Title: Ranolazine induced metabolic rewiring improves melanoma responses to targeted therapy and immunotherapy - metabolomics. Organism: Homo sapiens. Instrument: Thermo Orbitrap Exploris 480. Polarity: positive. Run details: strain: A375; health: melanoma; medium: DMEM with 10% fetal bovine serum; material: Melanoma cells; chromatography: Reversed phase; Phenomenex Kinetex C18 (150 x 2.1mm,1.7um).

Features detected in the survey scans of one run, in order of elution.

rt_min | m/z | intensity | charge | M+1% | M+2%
0.09 | 149.045 | 3.9e4 | - | - | -
0.09 | 187.096 | 4.3e4 | - | - | -
0.09 | 195.138 | 4.3e4 | - | - | -
0.09 | 239.128 | 3.9e4 | - | - | -
0.10 | 68.993 | 6.7e5 | - | - | -
0.10 | 181.996 | 7.8e4 | - | - | -
0.10 | 156.066 | 3.8e4 | - | - | -
0.10 | 360.319 | 5.5e4 | - | - | -
0.10 | 74.032 | 5.2e4 | - | - | -
0.11 | 112.520 | 6.8e4 | - | - | -
0.11 | 171.102 | 6.7e4 | - | - | -
0.12 | 113.029 | 1.1e5 | - | - | -
0.12 | 97.065 | 3.9e4 | - | - | -
0.12 | 79.997 | 3.7e4 | - | - | -
0.12 | 403.250 | 5.3e4 | - | - | -
0.12 | 250.612 | 5.0e4 | - | - | -
0.12 | 163.133 | 4.6e4 | - | - | -
0.12 | 301.059 | 3.8e4 | - | - | -
0.12 | 227.411 | 9.7e4 | - | - | -
0.12 | 174.957 | 5.5e4 | - | - | -
0.12 | 143.070 | 5.3e4 | - | - | -
0.12 | 144.085 | 4.1e4 | - | - | -
0.13 | 112.519 | 5.6e4 | - | - | -
0.13 | 137.096 | 5.4e4 | - | - | -
0.14 | 171.101 | 5.5e4 | - | - | -
0.14 | 300.061 | 5.1e4 | - | - | -
0.14 | 198.149 | 5.0e4 | - | - | -
0.14 | 125.060 | 4.0e4 | - | - | -
0.14 | 285.242 | 4.0e4 | - | - | -
0.15 | 139.982 | 8.0e4 | - | - | -
0.15 | 189.980 | 6.0e4 | - | - | -
0.15 | 417.212 | 4.6e4 | - | - | -
0.16 | 186.185 | 4.6e4 | - | - | -
0.16 | 181.122 | 4.5e4 | - | - | -
0.16 | 149.045 | 4.0e4 | - | - | -
0.16 | 370.355 | 5.2e4 | - | - | -
0.17 | 149.956 | 7.8e4 | - | - | -
0.17 | 185.117 | 4.8e4 | - | - | -
0.17 | 112.519 | 4.2e4 | - | - | -
0.18 | 84.028 | 5.5e4 | - | - | -
0.18 | 267.232 | 5.6e4 | - | - | -
0.18 | 112.520 | 4.8e4 | - | - | -
0.19 | 154.086 | 4.0e4 | - | - | -
0.20 | 90.507 | 6.3e5 | - | - | -
0.20 | 303.884 | 5.3e4 | - | - | -
0.20 | 610.184 | 4.5e4 | - | - | -
0.20 | 168.102 | 4.4e4 | - | - | -
0.20 | 211.133 | 4.3e4 | - | - | -
0.21 | 194.115 | 2.9e5 | - | - | -
0.21 | 403.219 | 4.3e4 | - | - | -
0.22 | 136.076 | 4.8e4 | - | - | -
0.22 | 155.994 | 4.0e4 | - | - | -
0.23 | 209.154 | 4.1e4 | - | - | -
0.23 | 229.180 | 3.9e4 | - | - | -
0.23 | 165.091 | 4.4e4 | - | - | -
0.23 | 83.039 | 4.1e4 | - | - | -
0.24 | 110.522 | 1.4e5 | - | - | -
0.24 | 213.185 | 6.4e4 | - | - | -
0.24 | 301.474 | 5.4e4 | - | - | -
0.24 | 84.056 | 4.0e4 | - | - | -
0.25 | 295.227 | 4.1e4 | - | - | -
0.25 | 171.101 | 5.5e4 | - | - | -
0.25 | 88.023 | 5.4e4 | - | - | -
0.26 | 239.201 | 5.4e4 | - | - | -
0.26 | 159.962 | 5.0e4 | - | - | -
0.27 | 251.201 | 3.9e4 | - | - | -
0.27 | 227.409 | 9.6e4 | - | - | -
0.28 | 110.522 | 1.2e5 | - | - | -
0.28 | 275.889 | 4.9e4 | - | - | -
0.28 | 435.295 | 4.6e4 | - | - | -
0.29 | 213.149 | 4.3e4 | - | - | -
0.29 | 88.023 | 5.7e4 | - | - | -
0.29 | 167.977 | 3.9e4 | - | - | -
0.30 | 156.966 | 1.0e5 | - | - | -
0.31 | 111.081 | 4.1e4 | - | - | -
0.31 | 174.076 | 3.7e4 | - | - | -
0.32 | 110.522 | 1.4e5 | - | - | -
0.32 | 98.984 | 8.6e4 | - | - | -
0.32 | 171.102 | 5.7e4 | - | - | -
0.32 | 270.243 | 5.4e4 | - | - | -
0.32 | 129.055 | 4.7e4 | - | - | -
0.32 | 217.105 | 3.7e4 | - | - | -
0.33 | 69.045 | 4.3e4 | - | - | -
0.33 | 227.410 | 7.3e4 | - | - | -
0.34 | 183.988 | 6.1e4 | - | - | -
0.34 | 239.149 | 5.1e4 | - | - | -
0.34 | 225.196 | 5.1e4 | - | - | -
0.34 | 172.152 | 4.8e4 | - | - | -
0.35 | 110.522 | 1.0e5 | - | - | -
0.35 | 97.040 | 4.0e4 | - | - | -
0.35 | 161.092 | 4.5e4 | - | - | -
0.35 | 199.997 | 4.4e4 | - | - | -
0.35 | 243.159 | 4.4e4 | - | - | -
0.35 | 403.219 | 4.0e4 | - | - | -
0.36 | 594.158 | 4.6e4 | - | - | -
0.36 | 301.059 | 3.8e4 | - | - | -
0.36 | 111.020 | 7.6e5 | - | - | -
0.36 | 155.070 | 6.8e4 | - | - | -
0.37 | 88.023 | 6.4e4 | - | - | -
0.37 | 183.988 | 5.7e4 | - | - | -
0.37 | 141.055 | 3.9e4 | - | - | -
0.37 | 225.912 | 4.0e4 | - | - | -
0.37 | 95.044 | 3.9e4 | - | - | -
0.38 | 250.612 | 5.5e4 | - | - | -
0.38 | 151.096 | 4.8e4 | - | - | -
0.38 | 159.076 | 3.8e4 | - | - | -
0.38 | 142.086 | 5.0e4 | - | - | -
0.39 | 131.118 | 8.6e5 | - | - | -
0.39 | 199.988 | 1.6e5 | - | - | -
0.39 | 140.069 | 3.8e4 | - | - | -
0.40 | 80.050 | 2.8e5 | - | - | -
0.40 | 186.993 | 9.7e4 | - | - | -
0.40 | 93.034 | 7.6e4 | - | - | -
0.41 | 241.607 | 4.0e4 | - | - | -
0.41 | 122.068 | 6.5e4 | - | - | -
0.41 | 90.028 | 5.4e4 | - | - | -
0.42 | 101.012 | 4.0e4 | - | - | -
0.42 | 185.117 | 3.8e4 | - | - | -
0.42 | 99.531 | 2.3e5 | - | - | -
0.42 | 403.215 | 5.7e4 | - | - | -
0.42 | 127.112 | 4.3e4 | - | - | -
0.42 | 184.961 | 4.1e4 | - | - | -
0.43 | 98.060 | 5.5e4 | - | - | -
0.43 | 83.517 | 5.2e4 | - | - | -
0.43 | 183.988 | 5.6e4 | - | - | -
0.43 | 171.102 | 4.5e4 | - | - | -
0.43 | 107.020 | 4.2e4 | - | - | -
0.44 | 110.522 | 9.6e4 | - | - | -
0.44 | 97.991 | 5.0e4 | - | - | -
0.44 | 88.023 | 6.4e4 | - | - | -
0.44 | 270.142 | 3.9e4 | - | - | -
0.45 | 194.115 | 3.6e5 | - | - | -
0.45 | 298.086 | 6.8e4 | - | - | -
0.45 | 171.101 | 5.4e4 | - | - | -
0.46 | 157.086 | 6.6e4 | - | - | -
0.46 | 254.949 | 3.7e4 | - | - | -
0.47 | 310.113 | 4.3e4 | - | - | -
0.47 | 111.044 | 3.9e4 | - | - | -
0.48 | 99.034 | 5.1e4 | - | - | -
0.48 | 194.115 | 3.2e5 | - | - | -
0.48 | 236.939 | 9.7e4 | - | - | -
0.48 | 153.127 | 5.0e4 | - | - | -
0.48 | 185.117 | 3.7e4 | - | - | -
0.49 | 129.018 | 4.0e4 | - | - | -
0.50 | 403.250 | 6.4e4 | - | - | -
0.50 | 151.075 | 5.4e4 | - | - | -
0.50 | 110.522 | 8.3e4 | - | - | -
0.50 | 111.039 | 6.9e4 | - | - | -
0.50 | 403.219 | 5.3e4 | - | - | -
0.50 | 156.066 | 3.8e4 | - | - | -
0.51 | 129.091 | 6.0e4 | - | - | -
0.51 | 79.018 | 6.0e5 | - | - | -
0.52 | 197.154 | 5.4e4 | - | - | -
0.52 | 171.101 | 5.1e4 | - | - | -
0.52 | 133.079 | 6.0e4 | - | - | -
0.52 | 88.023 | 5.9e4 | - | - | -
0.52 | 118.050 | 5.0e4 | - | - | -
0.52 | 195.138 | 3.7e4 | - | - | -
0.53 | 606.920 | 5.1e4 | - | - | -
0.53 | 137.988 | 4.1e4 | - | - | -
0.53 | 102.034 | 5.4e5 | - | - | -
0.53 | 92.522 | 6.7e4 | - | - | -
0.53 | 265.216 | 3.9e4 | - | - | -
0.54 | 206.131 | 6.8e4 | - | - | -
0.54 | 136.062 | 6.2e4 | - | - | -
0.54 | 156.138 | 4.0e4 | - | - | -
0.54 | 119.086 | 7.8e5 | - | - | -
0.54 | 115.050 | 5.0e4 | - | - | -
0.55 | 187.133 | 6.0e4 | - | - | -
0.55 | 173.030 | 5.8e4 | - | - | -
0.55 | 111.522 | 5.0e4 | - | - | -
0.55 | 99.512 | 9.1e5 | - | - | -
0.55 | 173.081 | 4.7e4 | - | - | -
0.55 | 170.081 | 4.0e4 | - | - | -
0.55 | 242.211 | 3.8e4 | - | - | -
0.56 | 130.123 | 4.2e4 | - | - | -
0.56 | 117.055 | 5.4e4 | - | - | -
0.56 | 183.989 | 4.9e4 | - | - | -
0.57 | 171.102 | 5.8e4 | - | - | -
0.57 | 88.023 | 5.2e4 | - | - | -
0.57 | 192.115 | 7.0e4 | - | - | -
0.57 | 117.066 | 6.9e4 | - | - | -
0.57 | 213.149 | 4.6e4 | - | - | -
0.57 | 97.065 | 3.9e4 | - | - | -
0.57 | 156.110 | 4.1e4 | - | - | -
0.57 | 170.154 | 4.1e4 | - | - | -
0.58 | 74.032 | 2.3e5 | - | - | -
0.58 | 176.013 | 2.2e5 | - | - | -
0.58 | 102.013 | 6.1e4 | - | - | -
0.58 | 225.185 | 5.0e4 | - | - | -
0.58 | 257.968 | 4.0e4 | - | - | -
0.58 | 130.008 | 4.1e5 | - | - | -
0.58 | 94.545 | 3.1e5 | - | - | -
0.58 | 148.019 | 1.5e5 | - | - | -
0.58 | 207.985 | 1.4e5 | - | - | -
0.58 | 198.001 | 9.6e4 | - | - | -
0.58 | 199.029 | 6.5e4 | - | - | -
0.58 | 106.992 | 4.9e4 | - | - | -
0.58 | 179.990 | 4.7e4 | - | - | -
0.58 | 449.294 | 4.2e4 | - | - | -
